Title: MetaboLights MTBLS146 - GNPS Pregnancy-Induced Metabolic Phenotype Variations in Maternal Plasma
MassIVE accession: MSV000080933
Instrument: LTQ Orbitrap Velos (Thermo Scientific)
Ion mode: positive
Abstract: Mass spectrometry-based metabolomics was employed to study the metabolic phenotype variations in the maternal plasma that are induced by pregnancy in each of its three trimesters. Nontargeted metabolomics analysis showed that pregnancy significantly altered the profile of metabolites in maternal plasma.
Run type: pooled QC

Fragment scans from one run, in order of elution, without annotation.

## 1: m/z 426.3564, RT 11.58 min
367.329/100
358.428/11
311.264/27
297.261/29
283.350/37
269.213/24
265.287/49
255.213/23
247.279/29
241.173/15
227.152/10
181.216/8
157.021/11
149.126/8

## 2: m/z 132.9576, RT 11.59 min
116.148/4
105.101/29
101.021/82
91.089/4
88.997/100
88.096/4
87.091/9
86.111/7

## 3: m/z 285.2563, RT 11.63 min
253.208/10
229.229/26
215.190/29
203.161/67
201.078/100
189.155/71
175.175/50
163.169/24
161.134/26
149.136/48
147.128/14
135.160/36
121.132/10
95.114/11

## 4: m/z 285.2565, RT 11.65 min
229.201/33
215.207/31
203.195/97
201.038/74
189.160/100
175.148/62
163.183/31
161.151/38
149.140/61
147.133/17
135.135/44
123.139/13
121.121/13
109.131/13

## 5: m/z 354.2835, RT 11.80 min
337.186/25
175.078/88
103.109/100

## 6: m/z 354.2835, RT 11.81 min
337.340/21
175.101/86
103.132/100

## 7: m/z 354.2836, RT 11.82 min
337.160/25
175.100/87
103.121/100

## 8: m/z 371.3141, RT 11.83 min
339.229/6
311.104/10
259.250/100
241.194/34
147.068/37
129.102/49
111.121/14

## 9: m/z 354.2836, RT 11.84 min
337.193/27
175.094/88
103.104/100

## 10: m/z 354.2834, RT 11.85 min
337.232/27
175.093/86
103.108/100

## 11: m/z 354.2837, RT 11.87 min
337.338/23
175.108/90
103.101/100

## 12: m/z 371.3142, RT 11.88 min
339.228/6
311.120/11
259.280/100
241.202/35
147.077/35
129.103/48
111.087/15

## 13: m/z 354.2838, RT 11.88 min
337.353/22
336.671/5
175.131/93
103.115/100

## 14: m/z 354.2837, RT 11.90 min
337.327/22
336.710/7
175.047/89
103.085/100

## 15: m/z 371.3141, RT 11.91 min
339.149/6
311.051/11
259.196/100
241.129/35
147.040/37
129.055/47
111.065/13

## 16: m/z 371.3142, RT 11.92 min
355.132/4
339.196/7
311.115/14
259.252/100
241.178/36
147.087/37
129.100/49
111.107/14

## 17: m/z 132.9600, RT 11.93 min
119.011/5
105.014/12
101.008/100
88.956/84
87.033/8

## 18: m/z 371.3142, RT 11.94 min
355.164/4
339.152/6
311.065/13
259.234/100
241.173/36
147.078/39
129.069/51
111.087/14

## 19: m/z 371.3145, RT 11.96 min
355.195/3
339.155/6
311.127/15
259.264/100
241.216/36
147.077/37
129.091/50
111.114/14

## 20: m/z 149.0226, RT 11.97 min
131.048/10
130.106/4
122.079/6
121.048/100
118.995/12
116.976/94
84.941/5

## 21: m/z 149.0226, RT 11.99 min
131.085/11
126.927/3
122.082/6
121.006/98
118.961/11
116.961/100
107.098/11
85.066/7

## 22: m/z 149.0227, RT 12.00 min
133.092/4
131.122/7
121.107/73
118.973/20
116.974/100
84.961/6

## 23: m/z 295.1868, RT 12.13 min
280.333/6
277.313/55
267.254/7
265.155/18
264.196/14
263.301/33
258.949/6
252.188/9
251.090/11
250.235/7
238.236/6
232.927/100
223.210/10
183.055/58

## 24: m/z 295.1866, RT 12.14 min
280.263/5
279.269/4
277.280/43
267.281/8
266.233/5
265.212/16
264.314/15
254.290/5
252.293/7
251.109/8
249.253/5
232.940/100
223.015/10
183.070/73

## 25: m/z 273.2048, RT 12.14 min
241.199/17
230.208/3
228.187/3
161.102/100
143.112/78
129.087/8
111.107/3

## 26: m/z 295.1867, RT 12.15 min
280.251/4
277.277/34
267.198/6
265.199/16
264.093/7
263.299/24
259.052/6
251.221/10
238.302/7
233.987/5
232.946/93
223.116/4
199.109/3
183.065/100

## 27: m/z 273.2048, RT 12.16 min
241.121/19
215.137/3
161.068/100
143.067/72
128.988/6
111.080/4

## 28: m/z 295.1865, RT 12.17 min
277.310/47
267.161/10
265.201/24
264.277/6
262.311/6
254.254/5
252.180/11
251.205/8
236.268/5
233.867/5
232.912/84
199.119/7
183.040/100
171.152/6

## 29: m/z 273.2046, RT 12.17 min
241.088/17
231.264/3
229.232/3
161.055/100
143.040/76
129.047/6
111.117/4

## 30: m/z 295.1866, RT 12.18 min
280.248/8
279.227/8
267.257/7
265.220/23
264.281/13
263.316/24
251.172/8
250.306/7
249.312/6
245.280/10
232.900/73
223.078/6
218.961/6
183.111/100
